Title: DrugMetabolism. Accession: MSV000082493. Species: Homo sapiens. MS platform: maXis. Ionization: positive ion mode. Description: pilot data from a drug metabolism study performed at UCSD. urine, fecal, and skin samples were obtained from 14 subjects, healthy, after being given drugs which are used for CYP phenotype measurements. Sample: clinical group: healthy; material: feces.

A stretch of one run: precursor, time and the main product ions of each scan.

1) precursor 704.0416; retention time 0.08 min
Dominant, 20-100% at m/z 644.0111.
Intermediate, 5-20% at m/z 645.0093.
Minor, 0-5% at m/z 318.9869, 352.8272, 365.1390, 512.7744, 545.5042, 571.7672, 602.0529, 609.7497, 624.8748, 644.1067, 659.8986, 666.1529.

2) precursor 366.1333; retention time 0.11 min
Dominant, 20-100% at m/z 133.0828, 242.9165, 297.8778, 300.2027, 305.8461, 327.0262, 338.8747, 366.1321.

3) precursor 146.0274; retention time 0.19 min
Dominant, 20-100% at m/z 80.0559, 84.0758, 97.0252, 114.0708, 115.0349, 123.0747, 130.0861.
Intermediate, 5-20% at m/z 86.0554, 91.0714, 98.0936, 113.1001, 123.8311, 126.0917, 137.0734.

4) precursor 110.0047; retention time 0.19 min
Dominant, 20-100% at m/z 82.0082, 86.9878, 96.9858, 100.0205, 101.0168, 104.9983, 110.0071.
Intermediate, 5-20% at m/z 82.8995, 83.0115, 84.9550, 87.9875, 106.0043, 107.0020.

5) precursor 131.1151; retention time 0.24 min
Dominant, 20-100% at m/z 114.0865, 131.1153.
Intermediate, 5-20% at m/z 90.0501, 96.0107, 101.0572, 106.9965, 110.1150, 112.0841, 113.0818, 119.0138, 123.0626, 128.0211.
Minor, 0-5% at m/z 84.0383, 84.0760.

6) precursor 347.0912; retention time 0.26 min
Dominant, 20-100% at m/z 347.0924.
Intermediate, 5-20% at m/z 85.0224, 132.0626, 136.0546, 142.9469, 163.0681, 168.1005, 183.0802, 212.0578, 215.0410, 251.9913, 254.9890, 301.0230, 319.1466.

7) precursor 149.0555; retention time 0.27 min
Dominant, 20-100% at m/z 149.0575.
Intermediate, 5-20% at m/z 84.0417, 102.0506, 105.0248, 111.0183, 115.0352, 116.9722, 117.9957, 128.0198, 130.0472.
Minor, 0-5% at m/z 104.0475, 117.0030, 130.0053.

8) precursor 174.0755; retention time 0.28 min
Dominant, 20-100% at m/z 128.0670, 150.0191, 174.0725.
Intermediate, 5-20% at m/z 100.9902, 128.9445, 141.9820, 143.0249, 146.9600, 153.0062, 155.0350, 167.9740, 168.9734.

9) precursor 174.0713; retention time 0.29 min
Dominant, 20-100% at m/z 128.0658, 174.0729.
Intermediate, 5-20% at m/z 97.9810, 106.9885, 128.1257, 128.9534, 129.0169, 130.0485, 142.9639, 146.9562, 150.0164, 153.0535, 160.9755, 167.9742.

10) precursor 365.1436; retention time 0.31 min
Dominant, 20-100% at m/z 154.0807, 185.0537, 213.1084, 217.0797, 221.0484, 248.0344, 258.3151, 279.0553, 300.7991, 317.0324, 329.1049, 348.1767, 363.0816, 363.1906.

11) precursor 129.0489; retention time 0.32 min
Dominant, 20-100% at m/z 84.0399, 129.0487.
Intermediate, 5-20% at m/z 107.0650, 127.0069.

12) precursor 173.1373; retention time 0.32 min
Dominant, 20-100% at m/z 156.1127, 173.1385.
Intermediate, 5-20% at m/z 107.9460, 113.1066, 114.0918, 128.9401, 132.0024, 156.9799, 163.0263.
Minor, 0-5% at m/z 124.0303, 131.1209, 135.9508, 152.9510, 167.9724.

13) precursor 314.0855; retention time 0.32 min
Dominant, 20-100% at m/z 149.0563.
Intermediate, 5-20% at m/z 105.0276, 150.0603, 169.0214, 182.0821, 189.0905, 210.9817, 219.0543, 232.0104, 233.0295, 263.9781, 266.0842, 267.1348, 269.1531.

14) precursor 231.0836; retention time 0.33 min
Dominant, 20-100% at m/z 231.0822.
Intermediate, 5-20% at m/z 100.0749, 112.9804, 143.0899, 145.0196, 184.0986, 184.9766, 185.0889, 186.0772, 191.0176, 209.0708, 212.0433, 213.1319, 229.1525.

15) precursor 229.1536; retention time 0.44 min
Dominant, 20-100% at m/z 229.1532.
Intermediate, 5-20% at m/z 83.0152, 142.0836, 149.0540, 152.0788, 163.9390, 181.9552, 192.8975, 200.9630, 204.9688.
Minor, 0-5% at m/z 85.0678, 182.0779, 190.9593.

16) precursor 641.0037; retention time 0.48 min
Dominant, 20-100% at m/z 354.9712, 420.1268, 438.8444, 478.4807, 521.0516, 523.1851, 536.3942, 536.9582, 547.6025, 550.9698, 560.2266, 592.3322, 602.0221, 641.0029.

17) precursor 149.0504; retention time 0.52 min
Dominant, 20-100% at m/z 105.0284, 130.0821, 130.9562, 132.0039, 134.0665, 136.0393.

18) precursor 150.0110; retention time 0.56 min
Dominant, 20-100% at m/z 105.0297, 128.0161, 150.0096.
Intermediate, 5-20% at m/z 84.9543, 131.9471, 146.0189.

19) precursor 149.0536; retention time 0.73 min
Dominant, 20-100% at m/z 84.9549, 105.0285, 116.9343, 120.9396, 125.0155, 130.9662, 131.0453, 132.0064.

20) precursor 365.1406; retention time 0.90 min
Dominant, 20-100% at m/z 95.0809, 178.9966, 243.0988, 244.1043, 280.8659, 317.1067, 317.9439, 323.0343, 340.8988, 363.1732.

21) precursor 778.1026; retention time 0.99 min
Dominant, 20-100% at m/z 157.0801.
Intermediate, 5-20% at m/z 158.0853, 330.0011, 379.8801, 444.8247, 536.9857, 546.9075, 558.0079, 589.8257, 622.0430, 625.9592, 646.5038, 686.9628, 738.9490.

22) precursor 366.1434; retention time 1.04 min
Dominant, 20-100% at m/z 366.1404.
Intermediate, 5-20% at m/z 177.0906, 208.0681, 272.9077, 275.0975, 302.9277, 307.0331, 323.1213, 342.9323.

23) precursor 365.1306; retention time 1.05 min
Dominant, 20-100% at m/z 365.1350.
Intermediate, 5-20% at m/z 197.0230, 214.9130.
Minor, 0-5% at m/z 124.9883, 223.0562, 289.0555, 305.2517, 322.8853, 333.1358, 339.2217, 346.8951, 362.9412.

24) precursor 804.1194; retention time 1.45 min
Dominant, 20-100% at m/z 183.0968.
Intermediate, 5-20% at m/z 184.1038, 644.0070.
Minor, 0-5% at m/z 365.1275, 488.8499, 562.8365, 566.9648, 640.3759, 644.9993, 664.8466, 683.3589, 686.7612, 699.7216, 738.9882.

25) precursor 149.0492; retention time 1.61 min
Dominant, 20-100% at m/z 84.9539, 88.9469, 105.0243, 122.0175, 131.9963, 142.9735.

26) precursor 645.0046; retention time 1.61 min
Dominant, 20-100% at m/z 335.0617, 435.5053, 477.9496, 509.0162, 522.8900, 598.9703, 602.8559, 645.0018.
Intermediate, 5-20% at m/z 389.8438, 470.8866, 499.1683, 569.5244, 622.0245, 635.0338.

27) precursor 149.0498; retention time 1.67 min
Dominant, 20-100% at m/z 84.9549, 105.0240, 132.0031, 135.0364.

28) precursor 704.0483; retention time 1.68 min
Dominant, 20-100% at m/z 644.0117.
Intermediate, 5-20% at m/z 645.0017, 646.0070.
Minor, 0-5% at m/z 83.0222, 337.1095, 354.8342, 366.1437, 454.8094, 478.8027, 496.7886, 568.8377, 602.0055, 610.7766, 664.7352.

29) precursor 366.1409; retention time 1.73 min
Dominant, 20-100% at m/z 366.1402.
Intermediate, 5-20% at m/z 262.9582, 284.9350, 323.1237.

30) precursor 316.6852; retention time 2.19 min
Dominant, 20-100% at m/z 149.0585.
Intermediate, 5-20% at m/z 150.0607, 239.1524, 275.1702, 281.1553, 290.1671, 298.6749, 307.6799, 308.1801.
Minor, 0-5% at m/z 236.1652, 245.0677, 245.1571, 255.1101, 313.2385.

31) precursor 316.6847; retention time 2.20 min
Dominant, 20-100% at m/z 149.0572.
Intermediate, 5-20% at m/z 123.0408, 142.1025, 150.0640, 204.1404, 275.1652, 290.1731, 299.1791, 307.6882, 308.1799, 316.6850.
Minor, 0-5% at m/z 118.0846, 259.0501, 308.2114.

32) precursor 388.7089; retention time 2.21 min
Dominant, 20-100% at m/z 346.6848, 347.1840, 370.6983, 379.7032.
Intermediate, 5-20% at m/z 116.0659, 338.6716, 343.1804, 347.7116, 361.6888, 361.7129, 362.1904, 362.6820, 371.7023, 380.2002.

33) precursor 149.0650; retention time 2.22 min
Dominant, 20-100% at m/z 105.0311, 106.9852, 130.0072, 133.0433.
Intermediate, 5-20% at m/z 141.0380.

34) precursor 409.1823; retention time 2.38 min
Dominant, 20-100% at m/z 409.1851.
Intermediate, 5-20% at m/z 156.0707, 172.0541, 203.0529, 206.0845, 219.0677, 235.0889, 268.0737, 328.0001, 337.9904, 345.0211, 378.9715, 406.6696, 407.1903.

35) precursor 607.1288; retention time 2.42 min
Dominant, 20-100% at m/z 337.1059.
Intermediate, 5-20% at m/z 271.0342, 337.0670, 338.0940, 339.1107, 339.1667, 365.1359, 415.0970, 462.0004, 564.2268, 580.1758.
Minor, 0-5% at m/z 293.0124, 293.0753, 506.1109.

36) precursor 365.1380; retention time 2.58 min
Dominant, 20-100% at m/z 365.1392.
Intermediate, 5-20% at m/z 167.0711.
Minor, 0-5% at m/z 144.1039, 146.9975, 150.0154, 160.0627, 184.0019, 208.1432, 286.6913, 307.0735, 308.1694, 318.2108, 322.0702, 331.1476.

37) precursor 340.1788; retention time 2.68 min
Dominant, 20-100% at m/z 338.1060, 340.1785.
Intermediate, 5-20% at m/z 121.0627, 147.0888, 177.0843, 217.1218, 225.1026, 228.9096, 235.0391, 253.1028.
Minor, 0-5% at m/z 178.0702, 256.9142, 267.1530, 297.0984.

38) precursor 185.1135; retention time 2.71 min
Dominant, 20-100% at m/z 185.1134.
Intermediate, 5-20% at m/z 84.9510, 113.0567, 143.0278, 146.9594, 149.0080, 149.0516, 151.0716, 177.9842, 181.0111.
Minor, 0-5% at m/z 125.9614, 126.0872, 135.9621, 173.9830.

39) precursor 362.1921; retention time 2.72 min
Dominant, 20-100% at m/z 362.1905.
Intermediate, 5-20% at m/z 192.8891, 220.0809, 221.1202, 289.2831, 303.0432, 310.0853, 312.1294, 315.0923, 319.0945, 331.0206, 339.0962.
Minor, 0-5% at m/z 317.2092, 342.1240.

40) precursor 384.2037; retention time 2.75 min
Dominant, 20-100% at m/z 384.2031.
Intermediate, 5-20% at m/z 151.0321, 177.1064, 287.1299, 323.1641.
Minor, 0-5% at m/z 85.0050, 118.0761, 144.0739, 264.9229, 296.9467, 314.0789, 359.6740, 375.1642, 381.7041.

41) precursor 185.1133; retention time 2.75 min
Dominant, 20-100% at m/z 163.1127, 185.1143.
Intermediate, 5-20% at m/z 84.9578, 99.0740, 115.0034, 144.9957, 154.9332, 155.0682, 167.1040, 179.9826, 181.0047, 181.1237.
Minor, 0-5% at m/z 148.9630.

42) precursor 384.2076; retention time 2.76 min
Dominant, 20-100% at m/z 382.2361, 384.2033.
Intermediate, 5-20% at m/z 170.1267, 233.1149, 244.9960, 292.0345, 303.0406, 313.0962, 313.2133, 315.1963, 339.1313, 361.0271, 373.7192, 381.1626.

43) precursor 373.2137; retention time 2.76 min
Dominant, 20-100% at m/z 109.0961, 193.1577, 211.1685.
Intermediate, 5-20% at m/z 133.0995, 149.0586, 153.1262, 175.1469, 191.1497, 211.1319, 221.1378, 241.0697, 288.9838, 338.0113, 371.2080.

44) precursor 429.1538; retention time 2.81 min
Dominant, 20-100% at m/z 125.0921, 141.0155, 197.0954, 260.1220, 269.2341, 331.1756, 348.8224, 387.9897, 396.1967, 411.2443, 419.7495, 426.7319, 427.2263, 429.1507.

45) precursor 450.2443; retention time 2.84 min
Dominant, 20-100% at m/z 450.2455.
Intermediate, 5-20% at m/z 166.1072, 188.1133, 324.8907, 407.0576, 447.7381.
Minor, 0-5% at m/z 170.0849, 191.1083, 249.1132, 268.1354, 308.1070, 339.6569, 429.1714, 447.2374.

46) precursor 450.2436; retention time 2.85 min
Dominant, 20-100% at m/z 450.2483.
Intermediate, 5-20% at m/z 93.0554, 157.0468, 166.0865, 173.1653, 199.1143, 206.0170, 210.1133, 387.1245, 411.1358, 429.0786, 435.2017, 436.0696, 442.1727.

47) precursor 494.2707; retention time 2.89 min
Dominant, 20-100% at m/z 494.2702.
Intermediate, 5-20% at m/z 166.0886, 167.0843, 178.9694, 185.0807, 197.1087, 320.1642, 325.0939, 326.0902, 375.0234, 454.2953, 482.6574, 483.7957, 491.2506.

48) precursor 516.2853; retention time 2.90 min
Dominant, 20-100% at m/z 211.1680, 516.2841.
Intermediate, 5-20% at m/z 89.0545, 133.0852, 191.1488, 210.1156, 301.0761, 337.1089, 350.9806, 505.3000, 508.2866, 511.2858, 513.8093.
Minor, 0-5% at m/z 323.0910.

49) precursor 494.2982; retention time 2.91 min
Dominant, 20-100% at m/z 124.0760, 133.0815, 155.0935, 180.0661, 199.1216, 234.0739, 275.0857, 282.1422, 300.1177, 347.1418, 372.2175, 431.4506, 475.4955, 491.2358.

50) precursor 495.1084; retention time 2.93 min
Dominant, 20-100% at m/z 177.1105, 178.9971, 267.0526, 285.0629, 303.0325, 304.0361, 305.0283, 459.1325.
Intermediate, 5-20% at m/z 160.9898, 221.1354, 233.0765, 285.0168, 301.0925, 493.1647.

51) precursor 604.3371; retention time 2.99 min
Dominant, 20-100% at m/z 604.3357.
Intermediate, 5-20% at m/z 188.1112, 204.9908, 253.0568, 317.1428, 330.0555, 336.1185, 476.0131, 483.2455, 536.7097, 568.3065, 600.3981, 601.8278, 601.8591.

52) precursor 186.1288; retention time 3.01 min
Dominant, 20-100% at m/z 127.0907, 163.1141, 181.1223.
Intermediate, 5-20% at m/z 93.0320, 117.9752, 127.9410, 144.9865, 153.9540, 161.9660, 162.9827, 170.0584, 181.0939, 181.9501, 186.1248.

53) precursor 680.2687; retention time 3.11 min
Dominant, 20-100% at m/z 206.1152, 278.1198, 322.1142, 329.1842, 331.2033, 332.2048, 337.1056, 365.1344, 555.1907.
Intermediate, 5-20% at m/z 208.1339, 303.1820, 330.1785, 467.1295, 473.0904.

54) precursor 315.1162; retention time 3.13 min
Dominant, 20-100% at m/z 149.0573, 150.0618.
Intermediate, 5-20% at m/z 155.0672, 235.0886, 244.0947, 263.9173, 313.1812.
Minor, 0-5% at m/z 112.1073, 139.1079, 201.0963, 216.0970, 222.9399, 268.1925, 279.9200.

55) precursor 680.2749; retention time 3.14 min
Dominant, 20-100% at m/z 322.1107, 331.2011, 332.2007, 337.0975, 365.1398, 680.2729.
Intermediate, 5-20% at m/z 207.1177, 278.1169, 324.1133, 329.1926, 366.1379, 447.2089, 449.1906, 555.1910.

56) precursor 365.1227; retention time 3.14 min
Dominant, 20-100% at m/z 111.1111, 166.9454, 179.1469, 235.1845, 267.1632, 276.9902, 279.9615, 308.1620, 318.1979, 322.1676, 337.1124, 363.1816, 363.2307, 363.2651.

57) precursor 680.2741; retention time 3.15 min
Dominant, 20-100% at m/z 331.2014, 337.1024, 365.1384, 447.1896.
Intermediate, 5-20% at m/z 206.1136, 278.1164, 322.1125, 332.2062, 366.1357, 448.2010, 511.2089, 517.8162, 555.1996, 677.7198.

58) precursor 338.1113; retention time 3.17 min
Dominant, 20-100% at m/z 338.1073.
Intermediate, 5-20% at m/z 176.9115, 198.9946, 201.1239, 206.1588, 207.1145, 248.9208, 253.9427, 277.1342, 277.2191, 283.1544, 308.0855, 319.2113, 321.1607.

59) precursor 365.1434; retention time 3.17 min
Dominant, 20-100% at m/z 223.0390, 223.0762, 223.0956, 236.1194, 243.1005, 256.1098, 291.1819, 292.1199, 318.2029, 336.0874, 356.9167, 358.2450, 363.2159, 363.2693.

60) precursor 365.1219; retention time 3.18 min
Dominant, 20-100% at m/z 99.0382, 124.0377, 127.0760, 133.0634, 175.0652, 218.0437, 233.0377, 267.2054, 305.1459, 308.1363, 321.2079, 359.2372, 363.1777, 363.2161.

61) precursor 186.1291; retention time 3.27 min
Dominant, 20-100% at m/z 163.1112, 181.1211, 186.1304.
Intermediate, 5-20% at m/z 75.0190, 76.9990, 87.0256, 93.0317, 102.9665, 127.0927, 145.1016, 163.0027, 164.1131, 164.9709.
Minor, 0-5% at m/z 146.1090.

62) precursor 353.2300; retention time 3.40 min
Dominant, 20-100% at m/z 353.2310.
Intermediate, 5-20% at m/z 153.0207, 163.1114, 179.0276, 189.1136, 195.0921, 205.1687, 207.0453, 237.1193, 276.9847, 329.0657, 331.0645, 338.9941, 351.2107.

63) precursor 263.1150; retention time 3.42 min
Dominant, 20-100% at m/z 261.1088, 263.1111.
Minor, 0-5% at m/z 103.0470, 139.0686, 155.1067, 157.0794, 165.0341, 205.0219, 227.8077, 242.0965, 259.3122, 260.2097, 260.7530, 261.1508.

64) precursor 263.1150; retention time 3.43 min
Dominant, 20-100% at m/z 261.1099, 263.1162.
Intermediate, 5-20% at m/z 261.0786.
Minor, 0-5% at m/z 84.9559, 143.0888, 154.0773, 204.9625, 233.1260, 238.9498.

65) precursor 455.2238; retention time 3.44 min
Dominant, 20-100% at m/z 455.2287.
Intermediate, 5-20% at m/z 167.0662, 218.0400, 227.1557, 245.1170, 265.1655, 276.1529, 322.0298, 328.0810, 345.4048, 366.8524, 395.1765, 411.0513, 413.2154.

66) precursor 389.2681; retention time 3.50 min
Dominant, 20-100% at m/z 335.2365, 353.2473, 354.2522, 371.2559, 389.2717.
Intermediate, 5-20% at m/z 143.0836, 181.1003, 193.1204, 245.1533, 253.1523, 271.1694, 317.2238, 336.2444, 372.2677.

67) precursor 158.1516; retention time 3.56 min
Dominant, 20-100% at m/z 158.1520.
Intermediate, 5-20% at m/z 79.0152, 102.0844.
Minor, 0-5% at m/z 124.9980, 137.0802, 142.9643, 143.9800, 146.8622, 151.0043.

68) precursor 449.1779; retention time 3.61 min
Dominant, 20-100% at m/z 449.1760.
Intermediate, 5-20% at m/z 133.0625, 143.0108, 259.1455, 299.1688, 333.0919, 334.1099, 407.0439, 410.0708, 411.1723, 429.2432, 433.2419, 446.2627, 447.2875.

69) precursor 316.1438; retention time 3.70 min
Dominant, 20-100% at m/z 149.0575.
Intermediate, 5-20% at m/z 105.0293, 150.0608, 181.1200, 222.0745, 224.9654, 263.0166, 265.0809, 303.1652.
Minor, 0-5% at m/z 153.1259, 180.1004, 250.0793, 257.1095, 294.8171.

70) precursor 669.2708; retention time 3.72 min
Dominant, 20-100% at m/z 337.1054, 353.0970, 669.2786.
Intermediate, 5-20% at m/z 337.0579, 338.1003, 354.1039, 355.9232, 502.1844, 518.0793, 559.7322, 609.2563, 610.2797, 611.2336, 622.0425.

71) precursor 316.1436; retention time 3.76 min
Dominant, 20-100% at m/z 149.0593, 180.0999.
Intermediate, 5-20% at m/z 105.0262, 121.0924, 123.1152, 161.0975, 181.0974, 216.8664, 222.0450, 233.9798, 258.0630, 292.0795, 298.1836, 300.0207.

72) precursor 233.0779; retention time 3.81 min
Dominant, 20-100% at m/z 233.0770.
Intermediate, 5-20% at m/z 90.9708, 161.0508, 206.0046, 209.0640, 215.1452, 218.0680.
Minor, 0-5% at m/z 151.9421, 192.0860, 197.0087, 201.1744, 210.9557, 224.0700, 229.0503.

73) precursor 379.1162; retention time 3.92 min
Dominant, 20-100% at m/z 379.1144.
Intermediate, 5-20% at m/z 113.0531, 135.1140, 163.1076, 240.9082, 251.0650, 322.1679, 339.1099, 349.1352, 357.1938, 360.0157, 361.2091, 369.0003, 376.7220.

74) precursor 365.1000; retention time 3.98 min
Dominant, 20-100% at m/z 365.1000.
Intermediate, 5-20% at m/z 125.0957, 163.0809, 209.0004, 212.0969, 223.0900, 224.9356, 243.1562, 260.0760, 300.8592, 303.9286, 307.1615, 350.0920, 355.8358.

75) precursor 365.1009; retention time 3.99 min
Dominant, 20-100% at m/z 365.0970.
Intermediate, 5-20% at m/z 90.9591, 155.0956, 180.9845, 223.1646, 232.9993, 249.1355, 256.0110, 257.0435, 262.9101, 291.1068, 321.9429, 336.9368, 343.0308.

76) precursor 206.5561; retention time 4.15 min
Dominant, 20-100% at m/z 105.0295, 179.0030, 197.0106.
Intermediate, 5-20% at m/z 106.0346, 160.9852, 163.1079, 165.1086, 176.9978, 194.9669, 198.0197, 204.0297, 204.0529.
Minor, 0-5% at m/z 129.0704, 204.0089.

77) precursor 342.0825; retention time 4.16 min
Dominant, 20-100% at m/z 105.0296, 149.0577, 238.9988, 265.0157, 283.0270, 342.0838.
Intermediate, 5-20% at m/z 106.0330, 150.0606, 196.9561, 257.0124, 281.0318, 284.0296, 340.1136.
Minor, 0-5% at m/z 266.0175.

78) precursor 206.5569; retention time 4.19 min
Dominant, 20-100% at m/z 105.0289, 195.0527.
Intermediate, 5-20% at m/z 77.0328, 106.0333, 159.1120, 160.9837, 162.0038, 179.0068, 186.0441, 197.0091, 200.9760.
Minor, 0-5% at m/z 81.0240, 149.1312, 198.0224.

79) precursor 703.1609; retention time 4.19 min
Dominant, 20-100% at m/z 407.0556, 409.0572.
Intermediate, 5-20% at m/z 389.0435, 389.0748, 391.0400, 408.0608.
Minor, 0-5% at m/z 285.0656, 335.6755, 391.0761, 392.2101, 410.0566, 427.0582, 700.3827, 701.3987.

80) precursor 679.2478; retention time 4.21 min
Dominant, 20-100% at m/z 337.1032, 365.1382.
Intermediate, 5-20% at m/z 264.2905, 271.0661, 337.2621, 364.1090, 366.1335, 367.1462, 474.3954, 489.1839, 583.1306, 591.2022, 592.1530, 624.1403.

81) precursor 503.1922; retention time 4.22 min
Dominant, 20-100% at m/z 149.0573.
Intermediate, 5-20% at m/z 125.0948, 193.0821, 194.0884, 213.1044, 222.8987, 293.0976, 337.1274, 448.1066.
Minor, 0-5% at m/z 154.1560, 171.0647, 200.0825, 333.1592, 357.1211.

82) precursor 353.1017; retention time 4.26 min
Dominant, 20-100% at m/z 233.0774, 353.1023.
Intermediate, 5-20% at m/z 234.0783.
Minor, 0-5% at m/z 123.0002, 171.1171, 174.0631, 193.0229, 224.0310, 259.2128, 279.0295, 297.1435, 312.9886, 348.9190, 351.1768.

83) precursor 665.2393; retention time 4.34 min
Dominant, 20-100% at m/z 337.1048, 351.1194, 352.1235.
Intermediate, 5-20% at m/z 149.0558, 338.1108, 351.0775, 662.4338.
Minor, 0-5% at m/z 335.1398, 361.6992, 365.2191, 472.0442, 580.2225, 593.2147, 663.3226.

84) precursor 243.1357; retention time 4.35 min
Dominant, 20-100% at m/z 243.1357.
Intermediate, 5-20% at m/z 98.9802, 107.9642, 219.0216.
Minor, 0-5% at m/z 154.9573, 196.1646.

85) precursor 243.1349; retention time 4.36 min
Dominant, 20-100% at m/z 243.1347.
Intermediate, 5-20% at m/z 119.0460, 150.0132, 212.0725, 219.0117, 231.1395.

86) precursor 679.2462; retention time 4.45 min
Dominant, 20-100% at m/z 337.1050, 365.1364.
Intermediate, 5-20% at m/z 338.1128, 366.1385.
Minor, 0-5% at m/z 224.0344, 339.1085, 367.1471, 400.1756, 444.4818, 663.2476, 675.3888, 676.3299, 676.4102, 677.3818.

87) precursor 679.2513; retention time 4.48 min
Dominant, 20-100% at m/z 337.1048, 365.1365.
Intermediate, 5-20% at m/z 338.1060, 366.1406.
Minor, 0-5% at m/z 177.1113, 314.9459, 334.1985, 335.2255, 339.1080, 340.1084, 367.1429, 407.1654, 587.9955, 676.3998.

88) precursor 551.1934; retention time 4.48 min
Dominant, 20-100% at m/z 149.0573, 150.0600, 193.0839.
Intermediate, 5-20% at m/z 105.0270, 341.1004, 548.3793, 549.3296.
Minor, 0-5% at m/z 194.0870, 295.0712, 333.0924, 385.1298, 399.6877, 511.1088, 548.9183.

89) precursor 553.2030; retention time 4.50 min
Dominant, 20-100% at m/z 149.0558, 553.2042.
Intermediate, 5-20% at m/z 193.0867, 333.0969, 551.3248.
Minor, 0-5% at m/z 111.0666, 137.0556, 312.2029, 385.1475, 406.1945, 431.1627, 510.0691, 550.5941, 550.9860.

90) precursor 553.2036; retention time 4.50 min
Dominant, 20-100% at m/z 553.2059.
Intermediate, 5-20% at m/z 149.0592, 193.0846, 333.0938, 551.3222, 551.6487.
Minor, 0-5% at m/z 287.2170, 533.5406, 534.3615, 550.0635, 550.3129, 550.8353, 551.0723, 551.5656.

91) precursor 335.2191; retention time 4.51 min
Dominant, 20-100% at m/z 335.2188.
Intermediate, 5-20% at m/z 198.1365, 249.1820, 266.8476, 268.0581, 293.0313, 295.1592, 304.1820, 315.1501, 318.1593, 319.1866, 333.1701.
